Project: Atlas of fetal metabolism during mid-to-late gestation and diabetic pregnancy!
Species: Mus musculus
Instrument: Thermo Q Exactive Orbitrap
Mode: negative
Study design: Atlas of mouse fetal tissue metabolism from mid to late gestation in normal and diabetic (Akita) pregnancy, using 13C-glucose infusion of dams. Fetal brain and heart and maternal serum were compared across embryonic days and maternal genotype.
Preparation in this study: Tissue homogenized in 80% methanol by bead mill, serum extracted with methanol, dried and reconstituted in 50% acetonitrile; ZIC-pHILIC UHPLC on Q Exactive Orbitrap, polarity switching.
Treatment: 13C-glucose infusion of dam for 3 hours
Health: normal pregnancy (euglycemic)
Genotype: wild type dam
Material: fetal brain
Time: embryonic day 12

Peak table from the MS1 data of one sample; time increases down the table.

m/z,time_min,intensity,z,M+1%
133.032,9.06,1.1e5,-,-
222.061,9.06,9.7e4,-,-
182.955,9.06,9.4e4,-,-
240.983,9.06,8.8e4,-,-
324.072,9.06,8.0e4,-,-
414.845,9.06,7.9e4,-,-
432.855,9.06,7.9e4,-,-
314.879,9.06,7.5e4,-,-
136.005,9.06,6.7e4,-,-
450.069,9.06,6.4e4,-,-
454.975,9.06,6.3e4,-,-
136.065,9.06,6.3e4,-,-
294.927,9.06,6.0e4,-,-
158.924,9.06,5.8e4,-,-
355.010,9.06,5.2e4,-,-
133.995,9.06,4.9e4,-,-
274.980,9.06,4.4e4,-,-
270.028,9.06,3.9e4,-,-
367.104,9.06,3.7e4,-,-
308.968,9.06,3.6e4,-,-
311.168,9.06,3.5e4,-,-
255.912,9.06,3.5e4,-,-
555.863,9.06,3.5e4,-,-
134.025,9.06,3.4e4,-,-
504.010,9.06,3.4e4,-,-
534.803,9.06,3.3e4,-,-
139.006,9.06,3.3e4,-,-
351.037,9.06,3.3e4,-,-
412.868,9.06,2.8e4,-,-
274.938,9.06,2.7e4,-,-
362.048,9.06,2.5e4,-,-
278.030,9.12,2.3e5,-,-
231.994,9.12,2.1e5,-,-
323.069,9.12,2.1e5,-,-
264.035,9.12,2.0e5,-,-
262.032,9.12,2.0e5,-,-
316.953,9.12,2.0e5,1,25
232.997,9.12,1.9e5,-,-
192.050,9.12,1.9e5,-,-
137.024,9.12,1.8e5,-,-
320.066,9.12,1.7e5,-,-
274.025,9.12,1.7e5,-,-
299.014,9.12,1.6e5,-,-
362.012,9.12,1.4e5,-,-
96.979,9.12,1.3e5,-,-
352.889,9.12,1.2e5,-,-
239.980,9.12,1.1e5,-,-
308.991,9.12,1.1e5,-,-
275.028,9.12,1.0e5,-,-
386.968,9.12,9.7e4,-,-
543.028,9.12,9.1e4,-,-
510.858,9.12,8.9e4,-,-
276.031,9.12,8.6e4,-,-
183.030,9.12,8.0e4,-,-
179.081,9.12,7.6e4,-,-
396.990,9.12,7.4e4,-,-
237.980,9.12,7.2e4,-,-
263.036,9.12,7.2e4,-,-
178.993,9.12,6.7e4,-,-
196.894,9.12,6.5e4,-,-
448.062,9.12,6.1e4,-,-
115.016,9.12,6.0e4,-,-
234.000,9.12,5.9e4,-,-
388.975,9.12,5.8e4,-,-
336.886,9.12,5.8e4,-,-
201.037,9.12,5.4e4,-,-
272.947,9.12,5.4e4,-,-
560.139,9.12,5.1e4,-,-
198.917,9.12,5.1e4,-,-
434.863,9.12,5.0e4,-,-
315.957,9.12,4.9e4,-,-
610.798,9.12,4.6e4,-,-
738.982,9.12,4.5e4,-,-
267.035,9.12,4.1e4,-,-
532.840,9.12,4.1e4,-,-
359.119,9.12,4.0e4,-,-
662.987,9.12,3.9e4,-,-
137.939,9.12,3.5e4,-,-
394.845,9.12,3.4e4,-,-
356.861,9.12,3.3e4,-,-
362.995,9.12,3.2e4,-,-
125.023,9.12,2.9e4,-,-
134.058,9.17,2.1e5,-,-
134.021,9.17,1.7e5,-,-
134.011,9.17,1.7e5,-,-
133.034,9.17,1.6e5,-,-
269.977,9.17,1.5e5,-,-
133.020,9.17,1.5e5,-,-
261.029,9.17,1.3e5,-,-
134.020,9.17,1.2e5,-,-
182.991,9.17,1.2e5,-,-
252.972,9.17,8.9e4,-,-
72.016,9.17,8.1e4,-,-
310.998,9.17,7.2e4,-,-
136.040,9.17,7.0e4,-,-
309.995,9.17,6.8e4,-,-
72.992,9.17,6.8e4,-,-
236.987,9.17,5.8e4,-,-
364.943,9.17,5.3e4,-,-
134.038,9.17,5.2e4,-,-
454.837,9.17,5.0e4,-,-
154.995,9.17,4.6e4,-,-
314.965,9.17,4.2e4,-,-
73.019,9.17,4.0e4,-,-
135.007,9.17,3.9e4,-,-
232.979,9.17,3.5e4,-,-
134.005,9.17,3.5e4,-,-
232.901,9.17,1.9e4,-,-
480.981,9.23,2.2e5,1,27
303.012,9.23,2.1e5,-,-
133.974,9.23,1.6e5,-,-
135.003,9.23,1.6e5,-,-
134.977,9.23,1.4e5,-,-
395.063,9.23,1.3e5,-,-
304.015,9.23,1.0e5,-,-
306.022,9.23,1.0e5,-,-
338.988,9.23,8.9e4,-,-
133.026,9.23,7.6e4,-,-
305.018,9.23,7.3e4,-,-
292.043,9.23,7.2e4,-,-
502.950,9.23,6.8e4,-,-
291.039,9.23,6.4e4,-,-
293.046,9.23,5.6e4,-,-
200.985,9.23,5.5e4,-,-
135.980,9.23,4.5e4,-,-
250.971,9.23,4.4e4,-,-
387.009,9.23,4.2e4,-,-
406.033,9.23,3.7e4,-,-
394.066,9.23,3.6e4,-,-
180.951,9.23,2.9e4,-,-
152.926,9.23,2.9e4,-,-
330.878,9.23,2.6e4,-,-
224.082,9.23,2.4e4,-,-
289.032,9.28,2.0e5,-,-
351.028,9.28,1.3e5,1,32
146.008,9.28,1.2e5,-,-
182.937,9.28,1.0e5,-,-
348.025,9.28,9.9e4,-,-
319.043,9.28,9.4e4,-,-
290.036,9.28,7.2e4,-,-
535.036,9.28,6.1e4,-,-
484.016,9.28,5.4e4,-,-
207.002,9.28,4.0e4,-,-
294.047,9.28,3.6e4,-,-
304.981,9.28,3.6e4,-,-
136.948,9.28,3.2e4,-,-
425.037,9.28,2.7e4,-,-
85.003,9.28,2.6e4,-,-
312.977,9.28,2.1e4,-,-
313.869,9.28,1.9e4,-,-
422.025,9.34,2.2e5,-,-
242.033,9.34,1.5e5,-,-
368.999,9.34,1.2e5,-,-
118.950,9.34,1.0e5,-,-
326.973,9.34,7.9e4,-,-
206.983,9.34,6.2e4,-,-
328.936,9.34,6.1e4,-,-
134.986,9.34,5.9e4,-,-
291.122,9.34,5.0e4,-,-
207.024,9.34,5.0e4,-,-
136.961,9.34,4.8e4,-,-
522.039,9.34,4.8e4,-,-
190.950,9.34,4.2e4,-,-
206.933,9.34,4.2e4,-,-
119.034,9.34,2.0e4,-,-
289.115,9.39,1.8e5,-,-
184.000,9.39,1.2e5,-,-
135.046,9.39,1.0e5,-,-
182.012,9.39,9.8e4,-,-
346.947,9.39,9.5e4,-,-
135.012,9.39,8.4e4,-,-
390.954,9.39,7.3e4,-,-
290.118,9.39,7.1e4,-,-
228.996,9.39,6.5e4,-,-
576.083,9.39,6.2e4,-,-
120.512,9.39,5.4e4,-,-
361.007,9.39,5.4e4,-,-
364.957,9.39,4.2e4,-,-
181.013,9.39,4.1e4,-,-
282.020,9.45,1.8e5,2,45
285.030,9.45,1.2e5,-,-
425.080,9.45,1.2e5,-,-
196.021,9.45,9.0e4,-,-
283.525,9.45,8.2e4,2,50
371.945,9.45,6.6e4,-,-
196.990,9.45,5.7e4,-,-
195.962,9.45,5.6e4,-,-
183.003,9.45,5.4e4,-,-
195.917,9.45,5.1e4,-,-
284.528,9.45,4.6e4,-,-
219.977,9.45,3.5e4,-,-
160.024,9.45,1.9e4,-,-
205.159,9.45,1.7e4,-,-
293.968,9.50,2.1e5,-,-
392.991,9.50,1.2e5,-,-
79.956,9.50,9.2e4,-,-
176.019,9.50,7.7e4,-,-
135.011,9.50,7.1e4,-,-
283.023,9.50,6.7e4,-,-
139.013,9.50,5.8e4,-,-
